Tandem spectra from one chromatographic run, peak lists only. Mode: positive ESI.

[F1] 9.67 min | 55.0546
51.023; 1
53.003; 21
53.039; 40
55.055; 100

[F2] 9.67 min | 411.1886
126.128; 99
170.118; 56
393.178; 3
411.189; 100

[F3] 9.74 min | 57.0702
53.003; 100
55.055; 36

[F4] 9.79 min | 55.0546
51.023; 2
53.003; 21
53.039; 40
55.055; 100

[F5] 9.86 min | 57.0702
53.003; 100

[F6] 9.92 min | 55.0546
53.003; 20
53.039; 39
55.055; 100

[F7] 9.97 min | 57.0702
53.003; 100

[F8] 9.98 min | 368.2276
62.011; 4
92.081; 9
103.039; 11
184.073; 7
189.813; 5
368.228; 100

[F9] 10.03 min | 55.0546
51.023; 2
53.003; 20
53.039; 39
55.055; 100

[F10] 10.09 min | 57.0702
53.003; 100

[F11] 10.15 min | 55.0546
51.023; 1
53.003; 18
53.039; 38
55.055; 100

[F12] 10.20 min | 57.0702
53.003; 100

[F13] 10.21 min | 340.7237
73.041; 100
104.107; 51
180.893; 21
205.226; 25

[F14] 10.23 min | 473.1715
126.128; 100
170.118; 42
393.178; 37
473.172; 93

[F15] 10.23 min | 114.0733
72.081; 6
72.937; 70
73.047; 22
86.071; 5
90.948; 42
91.057; 100
108.958; 10

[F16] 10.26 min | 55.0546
51.023; 1
53.003; 20
53.039; 41
55.055; 100

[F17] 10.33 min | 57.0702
53.002; 100
55.018; 30

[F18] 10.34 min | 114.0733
72.081; 6
72.937; 68
73.047; 27
86.071; 4
90.948; 46
91.057; 100
108.958; 12

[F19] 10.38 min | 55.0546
51.023; 3
53.003; 18
53.039; 36
55.055; 100

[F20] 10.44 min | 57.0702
53.003; 100

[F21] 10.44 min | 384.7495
89.060; 100
133.086; 59

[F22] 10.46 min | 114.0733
72.081; 7
72.937; 46
73.047; 24
86.071; 3
90.948; 27
91.057; 100
108.958; 7

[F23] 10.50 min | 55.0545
51.023; 2
53.003; 18
53.039; 42
55.055; 100

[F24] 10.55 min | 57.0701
53.003; 100

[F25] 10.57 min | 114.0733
71.029; 6
72.081; 6
72.937; 41
73.047; 24
80.034; 4
86.071; 4
90.948; 25
91.057; 100
108.958; 7

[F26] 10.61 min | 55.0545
51.023; 2
53.003; 17
53.039; 37
55.055; 100

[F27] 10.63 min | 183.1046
113.024; 3
113.964; 11
131.974; 7
139.096; 5
140.071; 11
141.080; 7
141.959; 5
154.106; 100
155.090; 14
159.969; 5
183.104; 30

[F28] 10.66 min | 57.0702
53.003; 100

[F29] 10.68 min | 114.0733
71.029; 3
72.081; 5
72.937; 46
73.047; 24
86.071; 4
90.948; 28
91.057; 100
108.958; 8

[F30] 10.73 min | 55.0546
51.023; 2
53.003; 18
53.039; 43
55.055; 100

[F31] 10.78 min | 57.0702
53.003; 100

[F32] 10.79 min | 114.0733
72.081; 5
72.937; 44
73.047; 24
86.071; 3
90.948; 28
91.057; 100
108.958; 6

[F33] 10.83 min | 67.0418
53.003; 44
54.689; 16
55.004; 15
60.357; 15
65.039; 100

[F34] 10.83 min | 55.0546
51.023; 1
53.003; 18
53.039; 37
55.055; 100

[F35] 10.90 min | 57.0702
53.003; 100

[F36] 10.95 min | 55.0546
51.023; 2
53.003; 21
53.039; 38
55.055; 100

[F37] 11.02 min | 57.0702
53.003; 100

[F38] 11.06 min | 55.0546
51.023; 3
53.003; 16
53.039; 35
55.055; 100

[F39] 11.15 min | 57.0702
53.003; 100

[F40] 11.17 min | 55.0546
51.023; 3
53.003; 19
53.039; 41
55.055; 100

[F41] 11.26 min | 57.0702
53.003; 100

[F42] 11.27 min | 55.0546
51.023; 3
53.003; 18
53.039; 36
55.055; 100

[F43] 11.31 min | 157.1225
69.070; 4
74.938; 21
92.948; 11
113.107; 5
115.964; 100
133.975; 43
157.122; 3

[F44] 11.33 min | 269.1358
51.929; 2
86.097; 6
87.077; 3
251.178; 5
269.136; 100

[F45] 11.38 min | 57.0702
53.003; 100

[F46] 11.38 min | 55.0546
51.023; 2
53.003; 21
53.039; 41
55.055; 100

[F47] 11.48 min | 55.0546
51.023; 1
53.003; 17
53.039; 36
55.055; 100

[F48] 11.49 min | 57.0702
53.003; 100

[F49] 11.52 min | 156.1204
72.937; 14
77.042; 8
90.948; 8
105.073; 100
113.964; 10
114.966; 20
123.083; 6
128.089; 6
131.974; 9
132.975; 12
133.104; 38

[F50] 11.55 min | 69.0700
53.003; 100

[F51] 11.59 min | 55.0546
51.023; 2
53.003; 20
53.039; 42
55.055; 100

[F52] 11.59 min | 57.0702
53.003; 100

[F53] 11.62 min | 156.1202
61.020; 5
72.937; 10
77.042; 8
84.020; 4
90.948; 8
105.073; 100
113.964; 19
114.966; 13
123.084; 7
131.974; 9
132.977; 9
133.104; 30

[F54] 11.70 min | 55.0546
51.023; 2
53.003; 17
53.039; 37
55.055; 100

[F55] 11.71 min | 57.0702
53.003; 100

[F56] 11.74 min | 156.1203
72.937; 7
77.042; 9
90.948; 5
92.079; 7
93.037; 7
93.939; 5
105.073; 100
113.963; 9
114.055; 5
114.967; 11
131.974; 7
132.976; 7
133.104; 37
150.969; 6

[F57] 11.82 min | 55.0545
51.023; 1
53.003; 21
53.039; 35
55.055; 100

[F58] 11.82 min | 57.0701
53.002; 100

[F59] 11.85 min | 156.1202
72.937; 9
77.042; 13
83.937; 4
90.948; 8
91.949; 4
93.037; 6
97.046; 5
102.109; 4
105.073; 100
113.964; 12
114.966; 9
131.974; 5
132.976; 7
133.105; 30
141.069; 5

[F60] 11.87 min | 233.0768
53.033; 2
62.982; 22
92.079; 3
104.992; 5
118.972; 3
122.129; 2
135.118; 2
154.123; 4
173.011; 2
174.091; 7
174.985; 2
189.086; 18
233.078; 100

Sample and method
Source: Homo sapiens
Material: cord serum
Method: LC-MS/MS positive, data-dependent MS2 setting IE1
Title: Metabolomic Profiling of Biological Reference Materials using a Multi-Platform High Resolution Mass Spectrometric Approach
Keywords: Metabolomics, Biofluid
MassIVE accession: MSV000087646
